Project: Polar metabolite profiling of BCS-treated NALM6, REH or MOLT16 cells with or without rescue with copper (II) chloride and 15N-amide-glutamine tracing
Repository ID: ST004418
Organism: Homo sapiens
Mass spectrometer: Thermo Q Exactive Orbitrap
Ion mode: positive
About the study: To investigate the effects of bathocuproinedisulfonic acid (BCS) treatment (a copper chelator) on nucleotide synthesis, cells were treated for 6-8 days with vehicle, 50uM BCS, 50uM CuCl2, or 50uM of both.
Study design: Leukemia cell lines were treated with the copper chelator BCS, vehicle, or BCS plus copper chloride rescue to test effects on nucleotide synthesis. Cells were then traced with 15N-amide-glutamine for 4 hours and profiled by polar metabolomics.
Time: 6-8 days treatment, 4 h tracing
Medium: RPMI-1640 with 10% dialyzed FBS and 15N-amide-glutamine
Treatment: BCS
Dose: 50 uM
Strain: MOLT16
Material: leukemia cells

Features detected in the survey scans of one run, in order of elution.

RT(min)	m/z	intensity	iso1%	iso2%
2.38	310.110	1.7e5	-	-
2.38	157.136	1.6e5	-	-
2.38	224.029	1.6e5	-	-
2.40	260.063	3.1e5	-	-
2.40	196.097	2.7e5	-	-
2.43	432.085	6.8e5	-	-
2.43	256.175	4.0e5	-	-
2.43	529.049	4.0e5	-	-
2.43	214.180	2.9e5	-	-
2.43	123.100	2.1e5	-	-
2.43	302.195	1.8e5	-	-
2.45	460.082	1.0e6	23	-
2.45	405.139	9.1e5	23	-
2.45	338.097	8.9e5	-	-
2.45	151.087	8.8e5	-	-
2.45	220.072	7.1e5	-	-
2.45	445.052	5.8e5	-	-
2.45	261.086	5.4e5	-	-
2.45	198.149	3.8e5	-	-
2.45	447.096	3.6e5	-	-
2.45	378.074	2.6e5	-	-
2.45	309.107	2.3e5	-	-
2.45	219.057	1.7e5	-	-
2.45	276.195	1.7e5	-	-
2.45	824.649	1.5e5	-	-
2.48	120.068	1.0e6	-	-
2.48	423.150	7.2e5	-	-
2.48	446.992	7.2e5	-	-
2.48	147.056	6.2e5	-	-
2.48	404.074	6.2e5	-	-
2.48	280.092	6.1e5	-	-
2.48	435.150	5.7e5	-	-
2.48	150.079	5.1e5	-	-
2.48	216.123	5.0e5	-	-
2.48	295.091	4.1e5	-	-
2.48	462.966	3.8e5	-	-
2.48	485.111	3.8e5	-	-
2.48	255.061	3.3e5	-	-
2.48	131.061	2.9e5	-	-
2.48	870.991	2.8e5	-	-
2.48	818.635	2.6e5	-	-
2.48	355.171	2.5e5	-	-
2.48	361.050	2.4e5	-	-
2.48	393.158	2.2e5	-	-
2.48	163.112	1.5e5	-	-
2.50	178.109	1.1e6	-	-
2.50	99.055	1.1e6	-	-
2.50	125.082	1.0e6	-	-
2.50	176.093	1.0e6	-	-
2.50	150.103	9.7e5	-	-
2.50	206.104	9.5e5	-	-
2.50	197.104	9.4e5	-	-
2.50	190.109	9.4e5	-	-
2.50	164.082	9.2e5	-	-
2.50	178.098	9.2e5	-	-
2.50	202.109	9.1e5	-	-
2.50	117.066	9.1e5	-	-
2.50	209.104	9.1e5	-	-
2.50	164.093	8.8e5	-	-
2.50	131.082	8.8e5	-	-
2.50	191.093	8.7e5	-	-
2.50	129.102	8.4e5	-	-
2.50	224.114	8.2e5	-	-
2.50	145.097	8.1e5	-	-
2.50	183.088	8.0e5	-	-
2.50	232.119	7.9e5	-	-
2.50	161.082	7.9e5	-	-
2.50	217.120	7.8e5	-	-
2.50	148.087	7.7e5	-	-
2.50	218.104	7.5e5	-	-
2.50	205.109	7.2e5	-	-
2.50	207.124	6.8e5	-	-
2.50	236.114	6.7e5	-	-
2.50	184.109	6.6e5	-	-
2.50	233.114	6.6e5	-	-
2.50	134.071	6.6e5	-	-
2.50	124.051	6.5e5	-	-
2.50	183.124	6.5e5	-	-
2.50	142.061	6.4e5	-	-
2.50	89.071	6.4e5	-	-
2.50	114.066	6.4e5	-	-
2.50	259.129	6.3e5	-	-
2.50	223.119	6.3e5	-	-
2.50	181.072	6.2e5	-	-
2.50	158.093	6.2e5	-	-
2.50	177.114	6.1e5	-	-
2.50	213.099	6.1e5	-	-
2.50	185.104	5.8e5	-	-
2.50	171.088	5.7e5	-	-
2.50	180.088	5.6e5	-	-
2.50	196.108	5.6e5	-	-
2.50	188.093	5.5e5	-	-
2.50	135.055	5.4e5	-	-
2.50	208.108	5.3e5	-	-
2.50	204.125	5.3e5	-	-
2.50	84.056	4.8e5	-	-
2.50	180.077	4.8e5	-	-
2.50	156.113	4.6e5	-	-
2.50	135.067	4.6e5	-	-
2.50	234.135	4.6e5	-	-
2.50	177.077	4.4e5	-	-
2.50	248.114	4.3e5	-	-
2.50	204.088	4.2e5	-	-
2.50	263.125	4.1e5	-	-
2.50	150.066	4.0e5	-	-
2.50	86.060	3.8e5	-	-
2.50	124.083	3.7e5	-	-
2.50	217.108	3.4e5	-	-
2.50	176.082	3.1e5	-	-
2.50	237.098	2.5e5	-	-
2.50	119.061	2.4e5	-	-
2.50	107.060	1.9e5	-	-
2.55	124.092	3.7e5	-	-
2.55	413.125	3.1e5	-	-
2.55	167.072	1.7e5	-	-
2.57	226.082	2.0e5	-	-
2.60	586.123	6.8e5	34	-
2.60	114.092	6.3e5	-	-
2.60	241.081	4.5e5	-	-
2.60	221.092	3.2e5	-	-
2.60	249.087	2.9e5	-	-
2.60	300.070	2.6e5	-	-
2.60	380.166	2.5e5	-	-
2.60	461.010	2.2e5	-	-
2.62	377.094	9.3e5	-	-
2.62	99.079	5.3e5	-	-
2.62	124.082	4.3e5	-	-
2.62	168.079	4.0e5	-	-
2.62	139.074	3.2e5	-	-
2.62	193.078	2.1e5	-	-
2.62	179.082	1.8e5	-	-
2.62	398.046	1.6e5	-	-
2.65	100.063	4.9e5	-	-
2.65	283.029	2.9e5	-	-
2.65	283.072	2.0e5	-	-
2.65	368.069	2.0e5	-	-
2.65	124.093	1.9e5	-	-
2.67	138.092	2.0e5	-	-
2.70	347.079	5.1e5	-	-
2.70	86.084	3.1e5	-	-
2.70	388.056	2.0e5	-	-
2.70	143.082	1.9e5	-	-
2.70	330.053	1.7e5	-	-
2.70	350.059	1.6e5	-	-
2.70	194.082	1.6e5	-	-
2.72	168.079	2.9e5	-	-
2.72	206.093	2.6e5	-	-
2.72	221.103	2.3e5	-	-
2.72	168.123	2.2e5	-	-
2.72	425.074	2.1e5	-	-
2.72	187.098	1.8e5	-	-
2.72	478.091	1.8e5	-	-
2.72	307.091	1.7e5	-	-
2.72	343.294	1.7e5	-	-
2.72	102.091	1.4e5	-	-
2.74	431.035	4.8e5	-	-
2.74	130.087	2.8e5	-	-
2.74	114.103	1.8e5	-	-
2.74	130.159	1.7e5	-	-
2.74	123.100	1.6e5	-	-
2.77	229.119	1.8e5	-	-
2.77	100.076	1.5e5	-	-
2.77	523.081	1.5e5	-	-
2.79	522.087	5.9e5	-	-
2.79	283.091	5.2e5	-	-
2.79	322.102	3.8e5	-	-
2.79	298.096	3.7e5	-	-
2.79	373.063	3.0e5	-	-
2.82	524.098	4.4e5	-	-
2.82	299.086	3.6e5	-	-
2.82	169.145	1.6e5	-	-
2.84	188.056	8.2e5	-	-
2.84	111.055	6.7e5	-	-
2.84	196.061	6.5e5	-	-
2.84	421.135	3.1e5	-	-
2.84	838.553	1.8e5	-	-
2.84	228.070	1.8e5	-	-
2.84	450.096	1.2e5	-	-
2.87	206.066	3.0e5	-	-
2.87	339.081	1.7e5	-	-
2.87	181.098	1.6e5	-	-
2.89	337.102	4.9e5	-	-
2.89	225.087	4.6e5	-	-
2.89	506.087	2.1e5	-	-
2.89	355.171	1.9e5	-	-
2.92	250.118	9.9e5	-	-
2.92	555.109	6.2e5	-	-
2.92	128.052	4.8e5	-	-
2.92	233.092	2.9e5	-	-
2.92	357.128	1.9e5	-	-
2.92	251.185	1.5e5	-	-
2.94	417.020	9.3e5	20	-
2.94	229.070	7.8e5	-	-
2.94	278.113	7.7e5	-	-
2.94	278.074	4.1e5	-	-
2.94	118.050	3.4e5	-	-
2.94	269.076	3.4e5	-	-
2.94	369.091	3.0e5	-	-
2.94	332.330	2.8e5	-	-
2.94	170.118	2.2e5	-	-
2.94	355.062	2.0e5	-	-
2.94	123.092	1.8e5	-	-
2.94	198.096	1.7e5	-	-
2.94	198.149	1.6e5	-	-
2.94	190.062	1.6e5	-	-
2.94	285.071	1.4e5	-	-
2.97	119.082	6.5e5	-	-
2.97	87.055	4.6e5	-	-
2.97	99.092	4.1e5	-	-
2.97	76.039	2.2e5	-	-
2.97	210.088	2.1e5	-	-
2.97	224.103	2.1e5	-	-
2.97	721.503	1.8e5	-	-
2.97	475.073	1.6e5	-	-
2.99	112.051	2.4e5	-	-
2.99	134.082	2.4e5	-	-
2.99	111.067	1.6e5	-	-
2.99	238.119	1.6e5	-	-
2.99	130.159	1.6e5	-	-
2.99	72.044	1.5e5	-	-
3.02	341.042	1.1e6	-	-
3.02	576.088	4.4e5	-	-
3.02	268.129	3.8e5	-	-
3.02	323.032	3.7e5	-	-
3.02	363.025	3.0e5	-	-
3.02	168.079	2.4e5	-	-
3.02	184.061	1.8e5	-	-
3.02	358.069	1.8e5	-	-
3.02	101.035	1.6e5	-	-
3.02	461.010	1.4e5	-	-
3.04	271.092	8.5e5	-	-
3.04	304.299	6.5e5	-	-
3.04	125.084	6.4e5	-	-
3.04	124.092	4.2e5	-	-
3.04	124.082	3.9e5	-	-
3.04	253.081	3.1e5	-	-
3.04	211.072	2.7e5	-	-
3.04	267.097	2.0e5	-	-
3.04	289.055	1.5e5	-	-
3.06	294.108	1.8e5	-	-
3.06	107.060	1.5e5	-	-
3.09	165.077	1.0e6	-	-
3.09	220.119	1.0e6	-	-
3.09	190.109	1.0e6	-	-
3.09	141.077	9.0e5	-	-
3.09	141.066	8.9e5	-	-
3.09	168.113	8.8e5	-	-
3.09	197.104	8.7e5	-	-
3.09	202.109	8.7e5	-	-
3.09	206.104	8.6e5	-	-
3.09	183.088	8.3e5	-	-
3.09	150.103	8.1e5	-	-
3.09	217.120	8.0e5	-	-
3.09	209.104	7.9e5	-	-
3.09	131.082	7.8e5	-	-
3.09	232.119	7.7e5	-	-
3.09	205.109	7.6e5	-	-
3.09	182.093	7.5e5	-	-
3.09	207.124	7.4e5	-	-
3.09	191.093	7.4e5	-	-
3.09	180.114	7.4e5	-	-
3.09	195.088	7.3e5	-	-
3.09	164.093	7.1e5	-	-
3.09	184.108	7.0e5	-	-
3.09	218.104	6.6e5	-	-
3.09	236.114	6.6e5	-	-
3.09	116.082	6.4e5	-	-
3.09	145.098	6.4e5	-	-
3.09	124.051	6.2e5	-	-
3.09	188.093	6.2e5	-	-
3.09	134.072	6.2e5	-	-
3.09	142.061	6.1e5	-	-
3.09	183.124	5.9e5	-	-
3.09	196.109	5.8e5	-	-
3.09	211.119	5.5e5	-	-
3.09	189.114	5.4e5	-	-
3.09	180.088	5.4e5	-	-
3.09	168.077	5.3e5	-	-
3.09	177.077	5.3e5	-	-
3.09	144.113	5.2e5	-	-
3.09	129.103	5.1e5	-	-
3.09	221.103	4.8e5	-	-
3.09	150.066	4.7e5	-	-
3.09	171.088	4.6e5	-	-
3.09	250.129	4.6e5	-	-
3.09	223.119	4.4e5	-	-
3.09	194.093	4.4e5	-	-
3.09	233.114	4.4e5	-	-
3.09	219.099	4.3e5	-	-
3.09	246.134	4.3e5	-	-
3.09	245.114	4.2e5	-	-
3.09	114.055	4.1e5	-	-
3.09	257.113	4.0e5	-	-
3.09	180.077	4.0e5	-	-
3.09	144.077	4.0e5	-	-
3.09	182.104	3.9e5	-	-
3.09	153.066	3.9e5	-	-
3.09	229.119	3.8e5	-	-
3.09	247.130	3.8e5	-	-
3.09	199.120	3.5e5	-	-
3.09	75.055	3.4e5	-	-
3.09	248.114	3.3e5	-	-
3.09	162.103	3.3e5	-	-
3.09	212.103	3.1e5	-	-
3.09	264.107	2.9e5	-	-
3.09	227.103	2.7e5	-	-
3.09	157.097	2.7e5	-	-
3.09	169.072	2.7e5	-	-
3.09	287.123	2.7e5	-	-
3.09	108.056	2.7e5	-	-
3.09	120.056	2.4e5	-	-
3.09	166.109	2.4e5	-	-
3.09	216.087	2.4e5	-	-
3.09	152.119	2.2e5	-	-
3.09	128.071	1.8e5	-	-
3.09	184.085	1.6e5	-	-
3.09	206.140	1.6e5	-	-
3.11	185.045	2.7e5	-	-
3.11	296.123	2.7e5	-	-
3.11	371.107	2.5e5	-	-
3.11	112.040	1.8e5	-	-
3.11	113.108	1.7e5	-	-
3.14	297.107	6.3e5	-	-
3.14	82.053	2.2e5	-	-
3.16	156.066	4.8e5	-	-
3.16	396.084	2.9e5	-	-
3.16	132.066	2.6e5	-	-
3.16	547.061	1.9e5	-	-
3.16	127.106	1.6e5	-	-
3.19	268.092	2.3e5	-	-
3.21	443.092	1.9e5	-	-
3.21	796.579	1.1e5	-	-
3.24	498.880	2.2e5	-	-
3.26	327.118	6.0e5	-	-
3.26	126.055	3.9e5	-	-
3.26	414.113	2.5e5	-	-
3.26	140.071	2.3e5	-	-
3.29	139.087	6.2e5	-	-
3.29	266.113	4.7e5	-	-
3.29	254.113	2.0e5	-	-
3.29	303.070	1.9e5	-	-
3.29	338.134	1.7e5	-	-
3.29	790.556	1.1e5	-	-
3.31	284.123	2.0e5	-	-
3.31	444.379	1.9e5	-	-
3.31	147.077	1.1e5	-	-
3.33	76.039	2.4e5	-	-
3.33	187.072	1.4e5	-	-
3.33	794.563	1.2e5	-	-
3.36	86.084	2.8e5	-	-
3.36	350.059	1.4e5	-	-
3.36	137.091	1.3e5	-	-
3.38	482.905	5.9e5	-	-
3.38	329.097	5.2e5	-	-
3.38	311.086	3.3e5	-	-
3.38	186.090	3.3e5	-	-
3.38	124.083	2.9e5	-	-
3.38	243.112	2.4e5	-	-
3.38	328.076	1.8e5	-	-
3.38	127.039	1.6e5	-	-
3.38	138.075	1.3e5	-	-
3.41	207.074	3.8e5	-	-
3.41	169.061	2.2e5	-	-
3.41	595.045	2.1e5	-	-
3.41	158.081	2.0e5	-	-
3.41	377.165	1.9e5	-	-
3.41	289.065	1.8e5	-	-
3.41	376.258	1.7e5	-	-
3.41	354.128	1.5e5	-	-
3.41	718.535	1.2e5	-	-
3.43	144.066	2.5e5	-	-
3.43	222.098	2.3e5	-	-
3.43	123.100	1.6e5	-	-
3.43	238.118	1.4e5	-	-
3.43	912.845	1.4e5	-	-
3.43	128.107	1.3e5	-	-
3.43	309.107	1.2e5	-	-
3.46	288.070	1.0e6	-	-
3.46	100.039	2.0e5	-	-
3.48	474.009	6.0e5	-	-
3.48	159.077	4.9e5	-	-
3.48	235.069	1.9e5	-	-
3.48	453.161	1.7e5	-	-
3.50	594.041	7.1e5	-	-
3.50	165.066	5.2e5	-	-
3.50	232.154	3.6e5	-	-
3.50	152.071	3.2e5	-	-
3.50	461.358	2.4e5	-	-
3.50	200.103	1.9e5	-	-
3.50	173.092	1.7e5	-	-
3.50	242.113	1.6e5	-	-
3.50	216.124	1.6e5	-	-
3.50	480.949	1.5e5	-	-
3.50	115.050	1.4e5	-	-
3.50	251.185	1.3e5	-	-
3.50	128.090	1.1e5	-	-
3.53	910.847	3.8e5	53	-
3.53	894.848	2.7e5	-	-
3.53	96.064	1.9e5	-	-
3.53	193.078	1.8e5	-	-
